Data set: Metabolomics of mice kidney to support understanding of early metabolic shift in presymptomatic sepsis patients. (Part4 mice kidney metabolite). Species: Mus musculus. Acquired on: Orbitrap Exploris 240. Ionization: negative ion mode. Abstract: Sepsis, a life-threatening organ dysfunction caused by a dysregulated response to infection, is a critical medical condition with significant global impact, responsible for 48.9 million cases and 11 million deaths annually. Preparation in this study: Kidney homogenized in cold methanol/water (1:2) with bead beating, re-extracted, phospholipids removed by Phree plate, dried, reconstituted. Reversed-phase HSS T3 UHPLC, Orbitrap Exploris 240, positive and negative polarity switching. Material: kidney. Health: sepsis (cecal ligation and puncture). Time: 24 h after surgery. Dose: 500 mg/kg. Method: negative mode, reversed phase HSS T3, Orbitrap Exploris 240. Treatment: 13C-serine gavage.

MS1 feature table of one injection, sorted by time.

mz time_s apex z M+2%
496.242 301 5.4e5 1 -
288.157 301 3.3e5 1 -
571.237 301 1.3e5 - -
430.194 302 4.1e5 - -
218.997 302 3.1e5 - -
318.167 302 2.0e5 - -
245.096 302 2.0e5 1 -
205.072 303 5.3e5 1 -
396.141 303 2.4e5 - -
357.225 303 1.8e5 - -
385.257 303 1.6e5 - -
348.018 303 1.5e5 - -
358.047 303 1.4e5 - -
359.055 303 1.1e5 - -
112.988 303 1.1e5 - -
268.050 303 1.1e5 - -
457.278 303 9.6e4 - -
202.079 303 7.3e5 1 -
527.211 303 3.9e5 - -
413.004 303 3.7e5 1 19
224.060 303 3.7e5 - -
161.046 303 3.1e5 - -
571.131 303 3.1e5 - -
205.035 303 2.7e5 - -
589.073 303 2.4e5 1 -
135.032 303 2.0e5 - -
241.119 303 1.9e5 - -
431.063 303 1.7e5 1 -
191.020 303 1.5e5 - -
649.147 303 1.4e5 - -
557.136 303 1.3e5 1 -
366.998 303 1.2e5 - -
335.061 303 1.2e5 1 -
157.931 303 1.1e5 - -
326.057 303 1.1e5 - -
588.065 303 9.1e4 - -
730.374 304 3.2e5 1 -
411.996 304 2.7e5 - -
459.997 304 2.0e5 1 -
145.051 304 1.9e5 - -
237.092 304 1.7e5 - -
501.000 304 1.1e5 - -
408.001 304 1.1e5 - -
302.136 304 1.0e5 - -
387.225 304 9.3e4 - -
130.944 304 9.0e4 - -
415.231 305 2.2e5 1 -
332.146 305 1.9e5 - -
484.937 305 1.2e5 - -
315.167 305 1.2e5 - -
272.162 305 2.9e5 - -
391.938 305 2.1e5 1 53
232.083 305 1.4e5 - -
386.139 305 1.4e5 - -
401.967 305 1.3e5 1 26
464.227 306 6.2e5 1 -
220.065 307 3.7e5 - -
225.898 307 3.5e5 - -
135.902 307 3.1e5 - -
267.099 307 2.9e5 1 -
357.251 307 2.7e5 1 -
143.035 307 1.6e5 - -
215.869 307 1.5e5 - -
125.873 307 1.4e5 - -
227.895 307 1.2e5 - -
339.069 307 1.2e5 - -
217.866 307 9.8e4 - -
345.178 307 9.7e4 - -
372.225 307 9.4e4 - -
180.900 307 9.3e4 - -
127.870 307 9.1e4 - -
372.189 307 3.2e5 1 -
162.839 307 2.5e5 - -
282.085 307 2.3e5 - -
329.184 307 2.2e5 - -
311.974 307 1.3e5 - -
332.032 307 1.1e5 - -
336.019 308 7.1e5 - -
325.990 308 6.8e5 - -
354.108 308 4.7e5 1 30
327.987 308 4.3e5 - -
330.168 308 3.5e5 1 -
288.157 308 3.3e5 - -
160.842 308 2.7e5 - -
318.131 308 2.4e5 - -
338.016 308 2.4e5 - -
381.127 308 2.3e5 1 -
301.050 308 1.6e5 - -
326.998 308 1.4e5 - -
300.042 308 1.3e5 - -
290.013 308 1.1e5 - -
174.078 308 1.0e5 - -
291.969 308 9.2e4 - -
428.216 309 2.2e5 - -
304.152 309 2.2e5 - -
278.115 309 6.5e5 1 -
483.222 309 3.5e5 - -
375.189 309 1.3e5 - -
359.194 309 1.0e5 - -
344.077 310 3.8e5 - -
